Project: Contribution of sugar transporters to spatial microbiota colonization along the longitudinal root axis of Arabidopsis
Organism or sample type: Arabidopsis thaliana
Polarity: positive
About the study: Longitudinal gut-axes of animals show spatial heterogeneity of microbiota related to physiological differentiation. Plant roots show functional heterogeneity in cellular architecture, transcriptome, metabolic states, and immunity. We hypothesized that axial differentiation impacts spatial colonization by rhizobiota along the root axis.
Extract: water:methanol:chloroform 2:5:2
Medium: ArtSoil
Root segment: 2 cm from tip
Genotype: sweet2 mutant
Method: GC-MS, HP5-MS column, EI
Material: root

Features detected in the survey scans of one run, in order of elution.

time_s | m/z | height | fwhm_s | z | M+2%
1113 | 316.0 | 1.2e3 | 2 | - | -
1113 | 81.0 | 1.2e3 | 4 | - | -
1116 | 91.0 | 2.6e3 | 3 | - | -
1116 | 193.9 | 1.1e3 | 4 | - | -
1118 | 221.0 | 6.5e3 | 2 | 1 | 17
1118 | 295.1 | 3.7e3 | 2 | - | -
1118 | 369.1 | 1.9e3 | 2 | 1 | 25
1118 | 331.1 | 1.4e3 | 1 | - | -
1118 | 296.0 | 1.4e3 | 1 | - | -
1119 | 204.0 | 1.7e3 | 2 | - | -
1123 | 129.0 | 2.7e3 | 2 | - | -
1123 | 201.0 | 1.0e3 | 2 | - | -
1124 | 136.0 | 9.9e2 | 2 | - | -
1124 | 97.0 | 1.8e3 | 4 | - | -
1126 | 430.1 | 2.1e3 | 2 | 1 | 26
1126 | 205.0 | 1.8e3 | 2 | - | -
1126 | 360.1 | 1.6e3 | 2 | - | -
1127 | 520.2 | 9.9e2 | 2 | 1 | -
1129 | 155.9 | 1.0e3 | 12 | - | -
1129 | 96.9 | 1.9e3 | 5 | - | -
1133 | 165.0 | 2.8e3 | 2 | - | -
1136 | 211.0 | 1.3e3 | 3 | - | -
1136 | 193.9 | 9.9e2 | 6 | - | -
1137 | 204.0 | 2.9e3 | 1 | - | -
1137 | 361.2 | 1.3e3 | 2 | 1 | -
1140 | 130.0 | 1.3e3 | 4 | - | -
1141 | 204.1 | 6.4e3 | 2 | - | -
1142 | 157.0 | 1.2e3 | 2 | - | -
1142 | 231.0 | 9.7e2 | 2 | - | -
1142 | 217.0 | 4.4e3 | 2 | 1 | -
1142 | 273.1 | 1.8e3 | 1 | 1 | 16
1142 | 363.1 | 1.7e3 | 1 | 1 | -
1142 | 156.9 | 1.2e3 | 4 | - | -
1144 | 116.0 | 2.4e3 | 2 | - | -
1144 | 160.9 | 1.5e3 | 4 | - | -
1144 | 101.0 | 1.5e3 | 3 | - | -
1144 | 118.0 | 1.0e3 | 2 | - | -
1144 | 87.9 | 9.6e2 | 6 | - | -
1144 | 117.0 | 5.6e3 | 3 | - | -
1146 | 172.0 | 1.9e3 | 2 | - | -
1146 | 361.2 | 3.3e3 | 2 | 1 | 23
1146 | 169.0 | 1.4e3 | 2 | - | -
1146 | 271.0 | 1.1e3 | 2 | - | -
1146 | 243.0 | 9.6e2 | 2 | - | -
1146 | 217.1 | 3.8e3 | 2 | - | -
1146 | 129.0 | 1.7e3 | 5 | - | -
1147 | 189.0 | 1.2e3 | 8 | - | -
1147 | 219.0 | 1.1e3 | 2 | - | -
1147 | 324.9 | 3.8e3 | 2 | 1 | -
1147 | 279.0 | 3.3e3 | 2 | 1 | -
1147 | 329.0 | 2.0e3 | 3 | - | -
1147 | 475.0 | 1.5e3 | 2 | 1 | -
1147 | 339.9 | 9.9e2 | 2 | - | -
1148 | 267.0 | 8.0e3 | 2 | 1 | -
1148 | 415.0 | 6.7e3 | 2 | 1 | 26
1148 | 327.0 | 6.2e3 | 2 | 1 | -
1148 | 401.0 | 6.1e3 | 2 | 1 | 30
1148 | 369.1 | 5.6e3 | 2 | 1 | 26
1148 | 505.1 | 4.8e3 | 2 | 1 | 14
1148 | 265.0 | 4.2e3 | 2 | - | -
1148 | 205.0 | 3.3e3 | 2 | - | -
1148 | 269.0 | 2.7e3 | 2 | 1 | -
1148 | 399.0 | 2.5e3 | 2 | - | -
1148 | 145.0 | 2.4e3 | 2 | - | -
1148 | 339.0 | 2.2e3 | 2 | - | -
1148 | 489.1 | 2.0e3 | 2 | 1 | -
1148 | 401.9 | 1.8e3 | 2 | - | -
1148 | 577.1 | 1.7e3 | 2 | - | -
1148 | 266.0 | 1.4e3 | 2 | - | -
1148 | 206.0 | 1.4e3 | 3 | - | -
1148 | 250.9 | 1.3e3 | 3 | - | -
1148 | 399.9 | 1.3e3 | 1 | - | -
1148 | 218.0 | 1.3e3 | 4 | - | -
1148 | 535.0 | 1.2e3 | 1 | 1 | -
1148 | 194.9 | 1.1e3 | 30 | - | -
1148 | 156.0 | 1.1e3 | 10 | - | -
1148 | 353.0 | 9.8e2 | 2 | - | -
1148 | 460.9 | 2.0e3 | 2 | 1 | -
1148 | 459.0 | 1.4e3 | 2 | - | -
1148 | 578.1 | 1.3e3 | 1 | 1 | -
1151 | 96.9 | 2.6e3 | 32 | - | -
1155 | 91.0 | 3.8e3 | 2 | - | -
1155 | 129.0 | 2.7e3 | 2 | - | -
1155 | 128.0 | 1.5e3 | 2 | - | -
1155 | 205.0 | 1.4e3 | 4 | - | -
1155 | 204.0 | 1.6e3 | 3 | - | -
1158 | 146.0 | 1.1e3 | 3 | - | -
1159 | 91.0 | 4.5e3 | 2 | - | -
1159 | 206.1 | 2.7e3 | 3 | - | -
1159 | 129.0 | 4.0e3 | 2 | - | -
1159 | 95.0 | 9.8e2 | 14 | - | -
1160 | 202.9 | 1.0e3 | 3 | - | -
1160 | 371.3 | 2.1e3 | 2 | 1 | 15
1160 | 81.0 | 1.4e3 | 18 | - | -
1165 | 206.0 | 1.6e3 | 3 | - | -
1166 | 96.9 | 1.8e3 | 2 | - | -
1167 | 146.0 | 1.0e3 | 2 | - | -
1170 | 142.0 | 1.0e3 | 2 | - | -
1171 | 221.1 | 6.2e3 | 2 | 1 | 20
1171 | 295.0 | 3.4e3 | 2 | 1 | 19
1171 | 218.1 | 3.1e3 | 2 | - | -
1171 | 232.1 | 2.6e3 | 2 | - | -
1171 | 355.1 | 2.2e3 | 2 | 1 | 24
1171 | 369.1 | 1.6e3 | 2 | - | -
1171 | 219.0 | 1.2e3 | 2 | - | -
1171 | 345.1 | 1.2e3 | 2 | - | -
1171 | 246.1 | 2.9e3 | 2 | 1 | -
1171 | 128.0 | 1.3e3 | 3 | - | -
1171 | 157.9 | 1.1e3 | 3 | - | -
1171 | 373.1 | 1.0e3 | 2 | - | -
1175 | 145.0 | 1.1e3 | 2 | - | -
1175 | 397.3 | 1.5e3 | 2 | 1 | -
1180 | 204.0 | 2.7e3 | 2 | - | -
1186 | 129.0 | 3.2e3 | 3 | - | -
1189 | 96.9 | 2.6e3 | 18 | - | -
1197 | 175.0 | 1.3e3 | 3 | - | -
1197 | 157.0 | 5.8e3 | 2 | - | -
1197 | 203.0 | 3.2e3 | 2 | - | -
1197 | 190.0 | 2.4e3 | 2 | - | -
1197 | 183.0 | 1.8e3 | 2 | - | -
1197 | 142.0 | 1.4e3 | 2 | - | -
1197 | 232.0 | 1.4e3 | 2 | - | -
1197 | 317.1 | 1.4e3 | 2 | - | -
1197 | 150.9 | 1.1e3 | 2 | - | -
1197 | 225.0 | 9.7e2 | 2 | - | -
1197 | 117.0 | 7.9e3 | 2 | 1 | -
1197 | 189.0 | 6.9e3 | 2 | - | -
1197 | 230.1 | 6.4e3 | 2 | - | -
1197 | 265.0 | 5.5e3 | 2 | - | -
1197 | 257.1 | 5.2e3 | 2 | 1 | -
1197 | 229.1 | 5.0e3 | 2 | - | -
1197 | 155.0 | 4.3e3 | 2 | - | -
1197 | 145.0 | 4.1e3 | 2 | - | -
1197 | 143.0 | 3.9e3 | 2 | 1 | -
1197 | 206.1 | 3.9e3 | 2 | - | -
1197 | 305.1 | 3.5e3 | 2 | - | -
1197 | 259.1 | 3.2e3 | 2 | 1 | -
1197 | 345.1 | 2.8e3 | 2 | - | -
1197 | 101.0 | 2.4e3 | 2 | - | -
1197 | 461.0 | 2.4e3 | 2 | 1 | -
1197 | 291.1 | 2.3e3 | 2 | - | -
1197 | 215.0 | 2.3e3 | 2 | - | -
1197 | 150.0 | 2.1e3 | 3 | - | -
1197 | 241.1 | 2.0e3 | 2 | - | -
1197 | 347.1 | 1.9e3 | 2 | - | -
1197 | 577.2 | 1.8e3 | 2 | 1 | -
1197 | 141.0 | 1.7e3 | 2 | - | -
1197 | 535.0 | 1.6e3 | 1 | - | -
1197 | 246.0 | 1.6e3 | 2 | - | -
1197 | 233.0 | 1.5e3 | 2 | - | -
1197 | 413.0 | 1.4e3 | 2 | - | -
1197 | 227.0 | 1.4e3 | 2 | - | -
1197 | 102.0 | 1.4e3 | 3 | - | -
1197 | 153.0 | 1.3e3 | 2 | - | -
1197 | 199.0 | 1.2e3 | 2 | - | -
1197 | 235.0 | 1.2e3 | 2 | - | -
1197 | 180.9 | 1.0e3 | 2 | - | -
1197 | 285.0 | 9.7e2 | 2 | 1 | -
1197 | 139.0 | 9.6e2 | 2 | - | -
1198 | 331.1 | 8.9e3 | 2 | 1 | 27
1198 | 327.0 | 7.5e3 | 2 | - | -
1198 | 415.0 | 7.4e3 | 2 | 1 | 27
1198 | 401.0 | 7.0e3 | 2 | 1 | 30
1198 | 245.1 | 5.2e3 | 2 | - | -
1198 | 320.1 | 5.0e3 | 2 | - | -
1198 | 231.1 | 4.3e3 | 2 | - | -
1198 | 325.0 | 4.2e3 | 2 | 1 | -
1198 | 399.0 | 2.8e3 | 2 | - | -
1198 | 327.9 | 2.8e3 | 2 | - | -
1198 | 321.1 | 2.8e3 | 2 | 1 | -
1198 | 339.0 | 2.7e3 | 2 | - | -
1198 | 489.1 | 2.4e3 | 1 | 1 | -
1198 | 475.0 | 2.3e3 | 2 | 1 | -
1198 | 247.1 | 2.3e3 | 2 | 1 | -
1198 | 89.0 | 2.1e3 | 8 | - | -
1198 | 306.1 | 1.9e3 | 2 | - | -
1198 | 266.0 | 1.9e3 | 2 | - | -
1198 | 450.2 | 1.8e3 | 2 | - | -
1198 | 359.0 | 1.7e3 | 2 | - | -
1198 | 116.0 | 1.7e3 | 3 | - | -
1198 | 280.0 | 1.7e3 | 2 | - | -
1198 | 293.1 | 1.7e3 | 2 | - | -
1198 | 459.0 | 1.5e3 | 2 | 1 | -
1198 | 400.0 | 1.4e3 | 2 | - | -
1198 | 87.9 | 1.3e3 | 4 | - | -
1198 | 384.9 | 1.2e3 | 2 | 1 | -
1198 | 463.0 | 1.1e3 | 2 | - | -
1198 | 353.0 | 1.0e3 | 2 | - | -
1198 | 292.0 | 9.6e2 | 2 | - | -
1198 | 505.2 | 4.1e3 | 2 | 1 | 17
1198 | 279.0 | 3.9e3 | 2 | - | -
1198 | 346.0 | 2.1e3 | 5 | - | -
1198 | 340.0 | 1.4e3 | 1 | - | -
1198 | 158.0 | 1.3e3 | 3 | - | -
1198 | 435.1 | 1.2e3 | 2 | - | -
1198 | 263.0 | 1.2e3 | 2 | - | -
1198 | 307.1 | 1.0e3 | 2 | - | -
1198 | 72.0 | 1.5e3 | 1 | - | -
1198 | 172.9 | 1.1e3 | 2 | - | -
1198 | 270.0 | 1.6e3 | 4 | - | -
1198 | 315.0 | 1.2e3 | 8 | - | -
1199 | 197.0 | 2.2e3 | 2 | 1 | -
1200 | 139.0 | 1.7e3 | 2 | - | -
1200 | 123.0 | 1.1e3 | 2 | - | -
1201 | 201.1 | 4.7e3 | 2 | 1 | -
1201 | 83.0 | 2.9e3 | 2 | - | -
1201 | 85.0 | 2.8e3 | 2 | - | -
1201 | 98.0 | 2.1e3 | 2 | - | -
1201 | 70.0 | 1.9e3 | 2 | - | -
1201 | 172.9 | 9.7e2 | 2 | - | -
1201 | 246.1 | 9.6e2 | 2 | - | -
1201 | 71.1 | 3.3e3 | 2 | - | -
1201 | 111.1 | 2.8e3 | 2 | - | -
1201 | 145.0 | 2.7e3 | 2 | - | -
1201 | 95.0 | 2.7e3 | 2 | - | -
1201 | 213.1 | 2.3e3 | 2 | 1 | -
1201 | 143.0 | 2.2e3 | 2 | - | -
1201 | 247.1 | 1.9e3 | 2 | - | -
1201 | 109.0 | 1.6e3 | 2 | - | -
1201 | 113.0 | 1.5e3 | 2 | - | -
1201 | 84.0 | 1.3e3 | 2 | - | -
1201 | 112.0 | 1.3e3 | 2 | - | -
1201 | 215.1 | 1.2e3 | 2 | - | -
1201 | 297.1 | 1.0e3 | 2 | - | -
1201 | 229.0 | 1.0e3 | 2 | - | -
1201 | 96.9 | 3.6e3 | 11 | - | -
1201 | 313.2 | 2.8e3 | 2 | 1 | -
1201 | 159.0 | 1.9e3 | 2 | 1 | -
1201 | 146.1 | 1.2e3 | 2 | - | -
1206 | 201.1 | 6.7e3 | 2 | - | -
1206 | 70.0 | 2.6e3 | 2 | - | -
1206 | 81.0 | 2.6e3 | 3 | - | -
1206 | 84.0 | 2.4e3 | 3 | - | -
1206 | 247.1 | 2.4e3 | 2 | - | -
1206 | 246.1 | 1.8e3 | 2 | - | -
1206 | 171.0 | 1.3e3 | 2 | - | -
1206 | 313.2 | 5.1e3 | 2 | 1 | 25
1206 | 96.9 | 5.0e3 | 4 | - | -
1206 | 132.0 | 4.0e3 | 3 | - | -
1206 | 145.0 | 3.9e3 | 2 | - | -
1206 | 213.1 | 3.2e3 | 2 | 1 | -
1206 | 85.1 | 3.1e3 | 3 | - | -
1206 | 98.0 | 2.9e3 | 2 | - | -
1206 | 143.0 | 2.8e3 | 2 | - | -
1206 | 159.0 | 2.6e3 | 2 | - | -
1206 | 139.1 | 2.6e3 | 2 | - | -
1206 | 113.0 | 2.3e3 | 2 | - | -
1206 | 173.0 | 2.2e3 | 2 | - | -
1206 | 88.9 | 1.7e3 | 12 | - | -
1206 | 297.2 | 1.4e3 | 2 | - | -
1206 | 116.0 | 1.4e3 | 4 | - | -
1206 | 170.0 | 1.3e3 | 2 | - | -
1206 | 238.1 | 9.8e2 | 2 | - | -
1206 | 129.0 | 5.7e3 | 2 | - | -
1206 | 111.1 | 5.1e3 | 2 | - | -
1206 | 83.0 | 4.9e3 | 2 | - | -
1206 | 82.0 | 2.6e3 | 3 | - | -
1206 | 112.1 | 2.5e3 | 2 | - | -
1206 | 169.1 | 2.3e3 | 2 | - | -
1206 | 361.1 | 2.1e3 | 2 | - | -
1206 | 231.1 | 1.9e3 | 2 | 1 | 22
1206 | 99.0 | 1.9e3 | 2 | - | -
1206 | 109.0 | 1.9e3 | 3 | - | -
1206 | 229.1 | 1.7e3 | 2 | - | -
1206 | 172.0 | 1.7e3 | 2 | - | -
1206 | 271.0 | 1.2e3 | 2 | - | -
1206 | 228.1 | 1.2e3 | 2 | - | -
1206 | 117.0 | 6.8e3 | 3 | - | -
1206 | 329.2 | 5.3e3 | 2 | 1 | -
1206 | 71.1 | 4.6e3 | 2 | - | -
1206 | 95.1 | 3.0e3 | 3 | - | -
1206 | 156.0 | 2.9e3 | 3 | - | -
1206 | 157.0 | 2.4e3 | 3 | - | -
1206 | 215.1 | 1.8e3 | 2 | - | -
1206 | 123.0 | 1.4e3 | 3 | - | -
1206 | 421.1 | 1.3e3 | 2 | 1 | -
1206 | 125.0 | 1.3e3 | 3 | - | -
1206 | 202.1 | 1.3e3 | 3 | - | -
1206 | 469.3 | 1.2e3 | 2 | - | -
1206 | 110.0 | 1.1e3 | 3 | - | -
1206 | 219.0 | 1.1e3 | 3 | - | -
1207 | 217.1 | 7.0e3 | 2 | - | -
1207 | 205.0 | 3.2e3 | 2 | - | -
1207 | 206.0 | 2.0e3 | 1 | - | -
1207 | 154.0 | 1.6e3 | 3 | - | -
1207 | 243.0 | 9.8e2 | 2 | - | -
1207 | 185.0 | 3.4e3 | 2 | - | -
1207 | 218.0 | 1.9e3 | 2 | - | -
1207 | 130.0 | 1.5e3 | 3 | - | -
1207 | 386.2 | 1.4e3 | 2 | 1 | -
1207 | 296.1 | 1.1e3 | 2 | - | -
1207 | 367.3 | 1.1e3 | 2 | 1 | -
1207 | 257.0 | 1.2e3 | 3 | 1 | -
1209 | 158.0 | 1.1e3 | 2 | - | -
1214 | 81.0 | 1.4e3 | 4 | - | -
1220 | 296.0 | 1.1e3 | 2 | - | -
1220 | 221.0 | 6.8e3 | 2 | 1 | -
1220 | 295.1 | 3.0e3 | 2 | - | -
1220 | 369.1 | 1.9e3 | 2 | - | -
1221 | 173.0 | 1.0e3 | 1 | - | -
1222 | 96.8 | 3.1e3 | 2 | - | -
1222 | 146.0 | 9.6e2 | 2 | - | -
1222 | 95.0 | 1.1e3 | 13 | - | -
1225 | 119.9 | 1.1e3 | 15 | - | -
1227 | 399.2 | 9.9e2 | 2 | 1 | -
1228 | 377.0 | 1.7e3 | 2 | 1 | 22
1229 | 96.8 | 3.3e3 | 4 | - | -
1231 | 361.0 | 1.0e3 | 2 | 1 | -
1231 | 242.0 | 1.1e3 | 1 | - | -
1232 | 156.0 | 2.9e3 | 2 | - | -
1232 | 218.9 | 1.6e3 | 2 | 1 | -
1232 | 186.9 | 1.2e3 | 2 | - | -
1232 | 218.0 | 4.6e3 | 2 | - | -
1232 | 389.0 | 3.7e3 | 2 | - | -
1232 | 179.0 | 3.5e3 | 3 | - | -
1232 | 156.9 | 1.9e3 | 5 | - | -
1232 | 468.0 | 1.3e3 | 2 | 1 | -
1232 | 451.1 | 6.2e3 | 2 | 1 | 24
1232 | 373.0 | 4.1e3 | 1 | 1 | -
1232 | 467.1 | 2.3e3 | 1 | - | -
1232 | 466.1 | 1.7e3 | 1 | - | -
1232 | 310.9 | 1.5e3 | 2 | - | -
1232 | 530.1 | 1.3e3 | 2 | 1 | -
1232 | 391.0 | 1.2e3 | 2 | - | -
1232 | 390.0 | 2.0e3 | 2 | - | -
1232 | 529.1 | 1.9e3 | 2 | - | -
1232 | 375.0 | 1.4e3 | 2 | 1 | -
1232 | 313.0 | 1.3e3 | 3 | - | -
1232 | 163.9 | 1.1e3 | 16 | - | -
1234 | 202.0 | 2.2e3 | 5 | - | -
1234 | 166.0 | 2.7e3 | 2 | - | -
1234 | 111.0 | 1.4e3 | 4 | - | -
1234 | 83.1 | 5.5e3 | 2 | - | -
1234 | 84.1 | 3.9e3 | 2 | - | -
1234 | 143.0 | 2.7e3 | 2 | - | -
1234 | 72.0 | 1.7e3 | 3 | - | -
1234 | 121.0 | 1.6e3 | 2 | - | -
1234 | 184.0 | 1.2e3 | 2 | - | -
1234 | 96.9 | 4.8e3 | 6 | - | -
1234 | 113.1 | 4.6e3 | 2 | 1 | -
1234 | 98.0 | 3.9e3 | 2 | - | -
1234 | 139.0 | 2.7e3 | 2 | - | -
1234 | 158.0 | 2.2e3 | 2 | - | -
1234 | 82.0 | 2.1e3 | 4 | - | -
1234 | 125.0 | 1.8e3 | 3 | - | -
1234 | 138.0 | 1.2e3 | 2 | - | -
1234 | 67.9 | 1.1e3 | 2 | - | -
1235 | 203.0 | 2.5e3 | 2 | - | -
1235 | 297.1 | 2.0e3 | 2 | 1 | -
1235 | 101.0 | 1.3e3 | 3 | - | -
1235 | 95.0 | 1.3e3 | 5 | - | -
1235 | 116.0 | 1.6e3 | 3 | - | -
1235 | 99.0 | 9.8e2 | 3 | - | -
1235 | 217.1 | 5.6e3 | 3 | - | -
1235 | 117.0 | 5.3e3 | 2 | - | -
1235 | 129.0 | 2.4e3 | 3 | - | -
1235 | 271.0 | 2.0e3 | 2 | - | -
1235 | 169.0 | 2.2e3 | 2 | - | -
1235 | 205.0 | 3.8e3 | 3 | - | -
1235 | 319.1 | 2.2e3 | 2 | - | -
1235 | 160.0 | 1.1e3 | 2 | - | -
1236 | 204.1 | 7.7e3 | 2 | - | -
1236 | 243.1 | 1.4e3 | 3 | - | -
1236 | 231.0 | 1.0e3 | 2 | - | -
1237 | 155.0 | 1.6e3 | 3 | - | -
1237 | 219.0 | 1.3e3 | 4 | - | -
1239 | 169.0 | 1.3e3 | 2 | - | -
1240 | 217.1 | 6.2e3 | 2 | - | -
1240 | 361.1 | 6.3e3 | 2 | 1 | 18
1240 | 218.1 | 1.7e3 | 2 | - | -
1240 | 270.9 | 1.5e3 | 2 | - | -
1240 | 96.9 | 3.7e3 | 5 | - | -
1240 | 243.0 | 9.7e2 | 2 | - | -
1243 | 425.3 | 1.2e3 | 2 | - | -
1244 | 165.8 | 1.2e3 | 3 | - | -
1244 | 417.0 | 2.0e3 | 2 | 1 | 20
1244 | 327.0 | 8.2e3 | 2 | 1 | -
1244 | 339.0 | 3.1e3 | 2 | - | -
1244 | 399.0 | 2.6e3 | 2 | 1 | -
1244 | 266.0 | 2.1e3 | 3 | - | -
1244 | 475.0 | 1.8e3 | 2 | - | -
1244 | 219.0 | 1.4e3 | 2 | - | -
1244 | 413.0 | 1.4e3 | 2 | - | -
1244 | 353.0 | 1.4e3 | 2 | - | -
1244 | 577.1 | 1.0e3 | 2 | - | -
1244 | 234.9 | 1.0e3 | 3 | - | -
1244 | 504.1 | 8.2e3 | 2 | - | -
1244 | 401.0 | 6.3e3 | 2 | 1 | -
1244 | 415.0 | 6.3e3 | 2 | 1 | -
1244 | 505.1 | 6.0e3 | 2 | 1 | 13
1244 | 265.0 | 6.0e3 | 3 | - | -
1244 | 205.0 | 4.6e3 | 2 | - | -
1244 | 325.0 | 4.6e3 | 2 | 1 | -
1244 | 279.1 | 4.0e3 | 2 | - | -
1244 | 145.0 | 3.1e3 | 3 | - | -
1244 | 403.0 | 2.2e3 | 2 | 1 | -
1244 | 461.0 | 1.9e3 | 2 | 1 | -
1244 | 280.0 | 1.8e3 | 2 | - | -
1244 | 489.1 | 1.7e3 | 2 | 1 | 30
1244 | 459.0 | 1.6e3 | 1 | 1 | -
